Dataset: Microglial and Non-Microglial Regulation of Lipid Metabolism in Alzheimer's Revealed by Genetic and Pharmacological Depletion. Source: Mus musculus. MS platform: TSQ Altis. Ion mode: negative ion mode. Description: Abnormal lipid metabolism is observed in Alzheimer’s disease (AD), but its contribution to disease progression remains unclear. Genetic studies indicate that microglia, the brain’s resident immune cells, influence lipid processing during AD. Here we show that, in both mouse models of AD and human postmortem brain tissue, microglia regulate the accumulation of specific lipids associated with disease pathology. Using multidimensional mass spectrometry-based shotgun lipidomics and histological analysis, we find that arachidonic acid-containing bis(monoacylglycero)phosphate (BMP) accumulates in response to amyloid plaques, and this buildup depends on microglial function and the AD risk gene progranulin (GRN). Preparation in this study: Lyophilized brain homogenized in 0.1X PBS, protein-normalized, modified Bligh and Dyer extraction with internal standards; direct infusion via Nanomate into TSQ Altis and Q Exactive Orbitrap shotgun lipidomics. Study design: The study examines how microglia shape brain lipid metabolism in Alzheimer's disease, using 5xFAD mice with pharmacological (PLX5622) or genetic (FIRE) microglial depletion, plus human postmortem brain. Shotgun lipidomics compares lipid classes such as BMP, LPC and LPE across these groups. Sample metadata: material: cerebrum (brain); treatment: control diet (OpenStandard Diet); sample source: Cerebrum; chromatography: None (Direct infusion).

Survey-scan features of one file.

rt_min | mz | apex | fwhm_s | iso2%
0.03 | 814.3 | 1.6e4 | 10 | -
0.03 | 946.3 | 1.3e4 | 10 | -
0.03 | 985.7 | 1.2e4 | 4 | -
0.03 | 810.0 | 1.2e4 | 6 | -
0.03 | 875.1 | 8.8e3 | 4 | -
0.04 | 761.9 | 1.6e4 | 7 | -
0.05 | 697.0 | 1.5e4 | 8 | -
0.05 | 630.0 | 1.5e4 | 3 | -
0.05 | 980.0 | 1.1e4 | 4 | -
0.07 | 664.8 | 1.9e4 | 6 | -
0.07 | 926.9 | 1.8e4 | 6 | -
0.07 | 666.7 | 1.8e4 | 8 | -
0.07 | 654.1 | 1.3e4 | 6 | -
0.08 | 763.6 | 4.8e4 | 3 | -
0.08 | 764.4 | 4.8e4 | 7 | -
0.08 | 758.1 | 2.2e4 | 3 | -
0.08 | 884.6 | 2.1e4 | 5 | -
0.08 | 925.5 | 2.1e4 | 2 | -
0.08 | 890.0 | 2.1e4 | 14 | -
0.08 | 739.5 | 2.1e4 | 5 | -
0.08 | 838.3 | 2.0e4 | 6 | -
0.08 | 607.3 | 1.9e4 | 4 | -
0.08 | 830.4 | 1.9e4 | 6 | -
0.08 | 875.5 | 1.4e4 | 6 | -
0.08 | 662.3 | 1.4e4 | 5 | -
0.08 | 943.3 | 1.2e4 | 6 | -
0.08 | 730.1 | 1.2e4 | 6 | -
0.08 | 957.9 | 1.2e4 | 8 | -
0.08 | 649.3 | 8.8e3 | 3 | -
0.09 | 963.3 | 3.1e4 | 4 | -
0.09 | 881.3 | 2.4e4 | 9 | -
0.09 | 702.1 | 2.2e4 | 3 | -
0.09 | 847.7 | 2.2e4 | 6 | -
0.09 | 773.4 | 2.2e4 | 5 | -
0.09 | 775.3 | 1.9e4 | 7 | -
0.09 | 821.4 | 1.8e4 | 4 | -
0.09 | 803.1 | 1.8e4 | 12 | -
0.09 | 776.2 | 1.7e4 | 11 | -
0.09 | 993.7 | 1.6e4 | 6 | -
0.09 | 799.0 | 1.6e4 | 7 | -
0.09 | 688.0 | 1.5e4 | 6 | -
0.09 | 823.0 | 1.5e4 | 6 | -
0.09 | 661.8 | 1.4e4 | 8 | -
0.09 | 815.7 | 1.3e4 | 4 | -
0.09 | 626.2 | 1.1e4 | 6 | -
0.09 | 760.4 | 9.2e3 | 4 | -
0.11 | 961.1 | 1.8e4 | 5 | -
0.11 | 782.7 | 1.7e4 | 6 | -
0.11 | 797.1 | 1.5e4 | 5 | -
0.11 | 788.1 | 1.2e4 | 7 | -
0.11 | 757.5 | 1.2e4 | 8 | -
0.11 | 618.1 | 5.8e3 | 3 | -
0.12 | 954.1 | 2.5e4 | 5 | -
0.12 | 845.2 | 2.4e4 | 6 | -
0.12 | 871.9 | 1.9e4 | 6 | -
0.12 | 813.0 | 1.6e4 | 6 | -
0.12 | 731.8 | 1.5e4 | 8 | -
0.12 | 648.2 | 1.5e4 | 4 | -
0.12 | 874.6 | 1.4e4 | 4 | -
0.12 | 608.9 | 1.3e4 | 4 | -
0.12 | 624.1 | 1.3e4 | 6 | -
0.12 | 919.1 | 9.5e3 | 5 | -
0.13 | 985.2 | 2.4e4 | 5 | -
0.13 | 803.9 | 1.9e4 | 10 | -
0.13 | 983.3 | 1.7e4 | 6 | -
0.13 | 872.6 | 1.6e4 | 6 | -
0.13 | 632.2 | 1.6e4 | 4 | -
0.13 | 675.0 | 1.5e4 | 3 | -
0.13 | 623.2 | 1.2e4 | 5 | -
0.13 | 607.9 | 1.1e4 | 6 | -
0.13 | 808.0 | 1.0e4 | 6 | -
0.15 | 689.0 | 1.3e4 | 10 | -
0.15 | 616.6 | 6.0e3 | 4 | -
0.16 | 837.7 | 2.3e4 | 8 | -
0.16 | 774.8 | 2.3e4 | 7 | -
0.16 | 639.1 | 2.0e4 | 5 | -
0.16 | 626.5 | 1.9e4 | 5 | -
0.16 | 665.8 | 1.7e4 | 3 | -
0.16 | 853.9 | 1.5e4 | 7 | -
0.16 | 948.0 | 1.4e4 | 4 | -
0.16 | 693.8 | 9.6e3 | 4 | -
0.17 | 957.4 | 2.7e4 | 8 | -
0.17 | 962.5 | 1.8e4 | 10 | -
0.17 | 945.7 | 1.5e4 | 6 | -
0.17 | 760.1 | 1.4e4 | 4 | -
0.17 | 873.9 | 1.2e4 | 8 | -
0.17 | 681.9 | 1.2e4 | 4 | -
0.19 | 794.3 | 3.2e4 | 7 | -
0.19 | 682.7 | 2.5e4 | 13 | -
0.19 | 790.1 | 2.4e4 | 6 | -
0.19 | 903.0 | 2.3e4 | 6 | -
0.19 | 892.5 | 1.9e4 | 6 | -
0.19 | 609.5 | 1.8e4 | 6 | -
0.19 | 647.7 | 1.8e4 | 10 | -
0.19 | 667.8 | 1.0e4 | 4 | -
0.20 | 974.3 | 2.2e4 | 10 | -
0.20 | 716.9 | 2.1e4 | 10 | -
0.20 | 885.0 | 2.1e4 | 10 | -
0.20 | 918.5 | 2.0e4 | 10 | -
0.20 | 949.5 | 1.8e4 | 6 | -
0.20 | 952.5 | 1.8e4 | 6 | -
0.20 | 859.7 | 1.6e4 | 6 | -
0.20 | 618.4 | 1.4e4 | 6 | -
0.20 | 801.8 | 1.3e4 | 6 | -
0.20 | 652.8 | 1.3e4 | 6 | -
0.20 | 735.8 | 9.0e3 | 7 | -
0.21 | 825.3 | 2.9e4 | 7 | -
0.21 | 865.9 | 2.6e4 | 10 | -
0.21 | 984.8 | 2.5e4 | 3 | -
0.21 | 875.1 | 2.1e4 | 4 | -
0.21 | 827.4 | 2.0e4 | 8 | -
0.21 | 704.8 | 1.4e4 | 6 | -
0.21 | 662.3 | 1.3e4 | 8 | -
0.21 | 920.7 | 1.1e4 | 13 | -
0.23 | 977.2 | 2.8e4 | 6 | -
0.23 | 734.3 | 2.2e4 | 6 | -
0.23 | 603.0 | 1.7e4 | 7 | -
0.23 | 634.4 | 1.6e4 | 7 | -
0.23 | 913.1 | 1.5e4 | 4 | -
0.24 | 811.4 | 3.8e4 | 7 | -
0.24 | 893.0 | 2.7e4 | 4 | -
0.24 | 861.0 | 2.2e4 | 10 | -
0.24 | 780.4 | 2.1e4 | 11 | -
0.24 | 847.4 | 1.7e4 | 9 | -
0.25 | 868.2 | 2.6e4 | 4 | -
0.25 | 857.2 | 2.6e4 | 4 | -
0.25 | 923.1 | 2.5e4 | 11 | -
0.25 | 914.0 | 2.4e4 | 9 | -
0.25 | 916.8 | 2.2e4 | 3 | -
0.25 | 850.3 | 2.0e4 | 6 | -
0.25 | 998.6 | 2.0e4 | 4 | -
0.25 | 631.5 | 1.6e4 | 4 | -
0.25 | 683.8 | 4.4e3 | 6 | -
0.27 | 759.3 | 3.4e4 | 3 | -
0.27 | 991.5 | 3.2e4 | 3 | -
0.27 | 611.3 | 2.7e4 | 5 | -
0.27 | 764.4 | 2.7e4 | 6 | -
0.27 | 995.5 | 2.4e4 | 7 | -
0.27 | 971.1 | 2.4e4 | 5 | -
0.27 | 609.2 | 2.3e4 | 5 | -
0.27 | 676.3 | 2.2e4 | 10 | -
0.27 | 941.1 | 2.2e4 | 14 | -
0.27 | 740.5 | 2.1e4 | 5 | -
0.27 | 998.1 | 1.9e4 | 7 | -
0.27 | 912.3 | 1.6e4 | 10 | -
0.27 | 612.6 | 1.2e4 | 6 | -
0.28 | 907.4 | 3.3e4 | 7 | -
0.28 | 774.3 | 3.1e4 | 2 | -
0.28 | 970.5 | 2.5e4 | 9 | -
0.28 | 691.3 | 2.4e4 | 8 | -
0.28 | 921.0 | 2.3e4 | 9 | -
0.28 | 663.7 | 1.9e4 | 4 | -
0.28 | 955.2 | 1.9e4 | 10 | -
0.29 | 669.3 | 4.0e4 | 13 | -
0.29 | 939.4 | 2.7e4 | 14 | -
0.29 | 909.1 | 2.5e4 | 4 | -
0.29 | 930.3 | 2.0e4 | 7 | -
0.29 | 966.9 | 2.0e4 | 8 | -
0.29 | 706.4 | 1.8e4 | 9 | -
0.31 | 854.6 | 4.3e4 | 8 | -
0.31 | 819.2 | 3.9e4 | 8 | -
0.31 | 944.3 | 3.3e4 | 7 | -
0.31 | 801.8 | 2.9e4 | 4 | -
0.31 | 605.6 | 2.7e4 | 5 | -
0.31 | 917.2 | 2.6e4 | 4 | -
0.31 | 931.5 | 2.3e4 | 14 | -
0.31 | 627.3 | 2.2e4 | 11 | -
0.31 | 958.4 | 2.2e4 | 9 | -
0.31 | 958.9 | 2.1e4 | 5 | -
0.31 | 948.2 | 1.6e4 | 6 | -
0.32 | 714.4 | 4.9e4 | 9 | -
0.32 | 928.5 | 4.0e4 | 9 | -
0.32 | 740.1 | 3.8e4 | 8 | -
0.32 | 894.3 | 3.4e4 | 10 | -
0.32 | 943.6 | 3.0e4 | 12 | -
0.32 | 902.7 | 3.0e4 | 9 | -
0.32 | 829.1 | 2.9e4 | 9 | -
0.32 | 878.8 | 2.5e4 | 5 | -
0.32 | 901.9 | 1.9e4 | 7 | -
0.32 | 989.1 | 1.4e4 | 4 | -
0.33 | 799.5 | 7.3e4 | 5 | -
0.33 | 868.6 | 4.7e4 | 13 | -
0.33 | 921.5 | 4.4e4 | 5 | -
0.33 | 783.8 | 4.0e4 | 5 | -
0.33 | 895.2 | 3.9e4 | 3 | -
0.33 | 663.3 | 3.9e4 | 16 | -
0.33 | 741.9 | 3.7e4 | 4 | -
0.33 | 977.6 | 3.6e4 | 6 | -
0.33 | 994.0 | 3.3e4 | 8 | -
0.33 | 772.2 | 2.9e4 | 12 | -
0.33 | 719.7 | 2.8e4 | 8 | -
0.33 | 937.7 | 2.7e4 | 10 | -
0.33 | 896.9 | 2.2e4 | 8 | -
0.33 | 940.4 | 2.0e4 | 18 | -
0.35 | 803.1 | 3.9e4 | 6 | -
0.35 | 736.9 | 3.9e4 | 10 | -
0.35 | 618.1 | 3.6e4 | 10 | -
0.35 | 982.8 | 2.8e4 | 11 | -
0.35 | 949.6 | 2.7e4 | 12 | -
0.35 | 969.6 | 2.7e4 | 10 | -
